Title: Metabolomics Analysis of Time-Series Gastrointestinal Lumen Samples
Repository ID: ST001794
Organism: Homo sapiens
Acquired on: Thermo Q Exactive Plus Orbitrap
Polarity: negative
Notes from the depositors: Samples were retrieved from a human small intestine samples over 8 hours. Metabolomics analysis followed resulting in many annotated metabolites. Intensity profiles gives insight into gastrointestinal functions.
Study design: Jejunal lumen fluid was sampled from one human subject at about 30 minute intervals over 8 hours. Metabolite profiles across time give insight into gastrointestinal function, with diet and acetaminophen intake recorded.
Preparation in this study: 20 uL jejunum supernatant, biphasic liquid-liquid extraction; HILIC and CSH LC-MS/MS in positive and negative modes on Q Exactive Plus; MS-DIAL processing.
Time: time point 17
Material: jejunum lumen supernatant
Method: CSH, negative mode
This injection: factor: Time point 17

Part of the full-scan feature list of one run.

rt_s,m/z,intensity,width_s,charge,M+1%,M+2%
217,118.028,1.5e5,10,-,-,-
217,212.106,8.7e4,4,-,-,-
217,739.510,1.9e5,2,-,-,-
218,142.039,9.6e4,3,-,-,-
219,212.055,3.8e5,31,-,-,-
219,339.326,3.2e5,7,-,-,-
219,655.420,1.1e5,2,-,-,-
219,215.081,8.7e4,6,-,-,-
219,286.911,6.1e5,29,-,-,-
219,212.058,6.0e5,39,-,-,-
219,794.553,1.8e5,2,-,-,-
219,212.099,1.7e5,10,-,-,-
219,264.016,1.0e5,3,-,-,-
220,135.034,2.5e5,10,-,-,-
220,381.008,1.1e5,4,-,-,-
220,212.014,8.2e5,5,-,-,-
220,137.026,2.6e5,5,-,-,-
221,292.890,3.1e5,49,-,-,-
221,213.136,1.2e5,6,-,-,-
221,609.390,1.1e5,2,-,-,-
221,496.889,9.6e4,2,-,-,-
221,420.322,8.6e4,7,-,-,-
222,212.020,7.8e5,4,1,15,-
223,418.912,1.5e5,20,-,-,-
223,404.896,9.4e4,28,-,-,-
223,127.000,7.2e5,32,-,-,-
223,137.026,1.9e5,3,-,-,-
223,414.886,1.5e5,10,-,-,-
224,439.282,3.6e5,7,1,30,-
224,212.103,1.2e5,14,-,-,-
224,382.914,1.0e5,3,-,-,-
224,372.303,3.9e5,2,1,30,16
224,492.360,2.0e5,2,-,-,-
224,156.996,1.2e5,2,-,-,-
224,409.290,9.8e4,5,-,-,-
224,470.266,8.8e4,8,-,-,-
225,396.347,6.4e5,2,1,24,-
225,445.352,6.1e5,3,1,29,-
225,421.308,4.0e5,2,1,21,40
225,482.331,2.3e5,4,-,-,-
225,507.374,1.5e5,3,-,-,-
225,197.047,1.3e5,6,-,-,-
225,434.337,1.3e5,4,-,-,-
225,459.326,1.1e5,4,-,-,-
225,336.326,1.0e5,2,-,-,-
225,370.243,1.7e5,2,-,-,-
225,450.314,1.4e5,4,-,-,-
225,165.039,1.4e5,2,-,-,-
225,441.279,1.3e5,3,-,-,-
225,508.348,1.2e5,10,-,-,-
225,201.024,8.5e4,36,-,-,-
225,139.005,4.0e5,4,-,-,-
225,135.034,2.2e5,6,-,-,-
226,485.259,6.1e5,3,1,31,28
226,471.367,4.2e5,3,-,-,-
226,643.568,3.0e5,3,1,39,-
226,475.300,2.6e5,3,-,-,-
226,461.285,2.1e5,2,-,-,-
226,137.026,2.1e5,3,-,-,-
226,645.577,1.5e5,3,-,-,-
226,395.275,1.3e5,4,-,-,-
227,379.281,4.7e5,3,-,-,-
227,369.253,4.2e5,3,-,-,-
227,447.323,3.0e5,3,-,-,-
227,496.344,2.0e5,2,-,-,-
227,371.250,1.9e5,2,-,-,-
227,357.300,1.6e5,2,-,-,-
227,411.273,1.4e5,2,-,-,-
227,212.926,3.8e5,7,-,-,-
228,159.974,1.6e5,5,-,-,-
229,794.508,8.0e5,3,1,48,17
229,215.081,9.8e4,5,-,-,-
229,212.099,1.7e5,6,-,-,-
229,119.023,1.0e5,6,-,-,-
230,419.313,4.5e5,2,1,26,-
230,433.298,3.0e5,3,1,20,76
230,314.927,2.8e5,82,-,-,-
230,212.051,2.2e5,18,-,-,-
230,395.269,1.4e5,2,-,-,-
230,511.275,9.7e4,2,-,-,-
230,405.298,9.7e4,1,-,-,-
230,292.945,1.4e5,7,-,-,-
231,212.096,2.6e5,16,-,-,-
231,212.048,2.1e5,3,-,-,-
231,211.227,2.0e5,8,-,-,-
231,597.391,1.6e5,3,-,-,-
232,714.506,3.8e5,2,1,42,-
232,471.367,2.3e5,3,1,24,-
232,740.523,2.2e5,2,1,48,-
232,447.323,2.0e5,4,-,-,-
232,212.099,1.2e5,8,-,-,-
234,268.900,1.2e5,2,-,-,-
234,234.920,3.5e5,96,-,-,-
234,496.889,1.0e5,2,-,-,-
234,778.513,3.8e5,3,1,43,-
234,246.980,1.1e5,9,-,-,-
234,129.091,9.1e4,2,-,-,-
235,137.026,1.8e5,6,-,-,-
235,142.039,9.5e4,2,-,-,-
235,435.293,1.2e5,2,-,-,-
